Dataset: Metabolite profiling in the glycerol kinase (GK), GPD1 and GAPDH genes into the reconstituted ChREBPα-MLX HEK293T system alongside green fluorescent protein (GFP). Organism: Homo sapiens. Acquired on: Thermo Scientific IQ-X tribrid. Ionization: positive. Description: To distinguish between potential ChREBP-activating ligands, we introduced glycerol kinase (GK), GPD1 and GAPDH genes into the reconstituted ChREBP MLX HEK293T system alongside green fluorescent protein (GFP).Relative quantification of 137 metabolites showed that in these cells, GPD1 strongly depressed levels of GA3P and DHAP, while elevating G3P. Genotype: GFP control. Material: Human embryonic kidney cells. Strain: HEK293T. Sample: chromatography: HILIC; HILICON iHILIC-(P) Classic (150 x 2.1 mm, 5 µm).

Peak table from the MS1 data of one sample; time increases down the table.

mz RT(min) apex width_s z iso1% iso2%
784.621 15.25 3.6e4 6 - - -
318.785 15.25 3.5e4 9 - - -
378.787 15.27 5.4e4 9 - - -
476.745 15.27 5.1e4 9 - - -
452.701 15.27 4.1e4 8 - - -
514.701 15.27 3.6e4 8 - - -
176.883 15.30 4.7e4 11 - - -
576.701 15.30 3.8e4 8 - - -
74.097 15.41 6.6e5 16 - - -
90.055 15.52 1.3e5 166 - - -
184.074 15.52 1.1e5 85 - - -
162.113 15.52 8.7e4 7 - - -
147.077 15.52 3.8e4 158 - - -
168.066 15.57 3.8e4 161 - - -
147.113 15.63 5.0e4 167 - - -
74.097 15.68 7.2e5 18 - - -
279.094 15.76 5.9e4 161 - - -
266.056 15.84 9.3e4 105 - - -
198.209 15.84 5.3e4 161 - - -
144.982 15.90 1.1e5 164 - - -
146.981 15.90 5.0e4 166 - - -
132.077 15.98 3.1e5 7 - - -
168.946 15.98 1.9e5 7 - - -
234.918 15.98 1.4e5 16 - - -
250.892 15.98 1.3e5 7 - - -
104.107 15.98 1.1e5 158 - - -
290.885 15.98 9.2e4 7 - - -
274.911 15.98 8.6e4 13 - - -
162.113 15.98 7.5e4 7 - - -
356.857 15.98 3.7e4 16 - - -
72.081 16.01 6.0e4 163 - - -
74.060 16.09 6.6e4 166 - - -
75.100 16.09 3.9e4 160 - - -
132.102 16.14 1.4e5 167 - - -
125.071 16.17 7.6e4 163 1 9 -
123.055 16.28 4.2e5 166 - - -
124.087 16.28 8.2e4 164 1 8 -
70.065 16.28 3.8e4 161 - - -
132.077 16.36 3.1e5 10 - - -
250.892 16.36 3.6e4 10 - - -
308.092 16.55 4.9e4 160 1 12 -
130.086 16.55 4.2e4 164 - - -
289.238 16.58 1.6e5 164 - - -
194.118 16.58 8.8e4 163 - - -
100.112 16.60 5.8e4 160 - - -
166.087 16.66 5.8e4 163 1 9 -
117.074 16.71 4.3e4 166 - - -
171.149 16.74 5.8e5 164 - - -
158.154 16.77 7.1e4 161 - - -
208.170 16.87 1.3e5 164 - - -
212.165 16.87 9.1e4 156 - - -
310.202 16.87 4.9e4 155 - - -
199.181 16.90 2.8e5 164 1 13 -
371.316 16.90 7.3e4 161 - - -
128.954 16.96 4.8e5 7 - - -
95.061 16.96 9.7e4 160 - - -
119.090 16.96 6.1e4 160 - - -
250.892 16.96 5.9e4 7 - - -
162.113 16.96 3.7e4 7 - - -
128.954 17.06 2.2e5 7 - - -
250.892 17.06 3.9e4 13 - - -
226.144 17.15 4.1e4 158 - - -
128.954 17.23 1.3e5 7 - - -
306.264 17.31 4.1e4 163 - - -
123.041 17.36 1.6e5 153 1 10 -
202.181 17.36 8.7e4 163 - - -
171.138 17.42 1.4e5 164 - - -
104.071 17.53 2.9e5 158 - - -
213.099 17.58 9.7e4 156 - - -
194.154 17.58 6.5e4 155 - - -
239.139 17.61 1.0e5 151 - - -
172.153 17.61 5.5e4 163 - - -
159.077 17.61 5.0e4 158 - - -
343.146 17.61 3.5e4 29 2 29 -
88.112 17.66 1.3e5 160 - - -
129.066 17.66 5.3e4 164 - - -
172.116 17.74 3.7e4 158 - - -
102.128 17.77 1.7e5 163 1 8 -
112.087 17.77 6.6e4 160 - - -
163.133 17.77 4.5e4 163 - - -
146.165 17.80 1.6e5 163 - - -
102.055 17.80 5.5e4 164 - - -
97.991 17.80 4.4e4 150 - - -
96.045 17.80 3.8e4 163 - - -
99.055 17.82 1.1e5 160 - - -
126.055 17.82 5.2e4 163 - - -
88.076 17.88 1.3e5 160 - - -
171.113 17.91 4.7e5 158 - - -
136.062 17.91 2.4e5 161 - - -
268.104 17.91 2.3e5 166 - - -
250.051 17.91 1.9e5 55 1 7 -
128.071 17.91 1.5e5 161 - - -
214.091 17.91 6.2e4 156 - - -
98.071 17.91 6.1e4 44 - - -
152.022 17.91 4.8e4 153 - - -
101.071 17.91 4.7e4 161 - - -
241.155 17.91 4.5e4 147 - - -
279.160 17.91 4.2e4 158 - - -
155.155 17.91 3.9e4 164 - - -
85.076 17.91 3.6e4 68 - - -
74.097 17.93 7.0e5 11 - - -
120.066 17.93 1.9e5 164 - - -
114.055 17.93 3.8e4 160 - - -
90.091 17.96 1.8e5 161 - - -
194.085 17.96 1.2e5 148 - - -
135.102 17.96 5.2e4 164 - - -
86.060 17.96 5.1e4 161 - - -
111.055 17.96 4.6e4 161 - - -
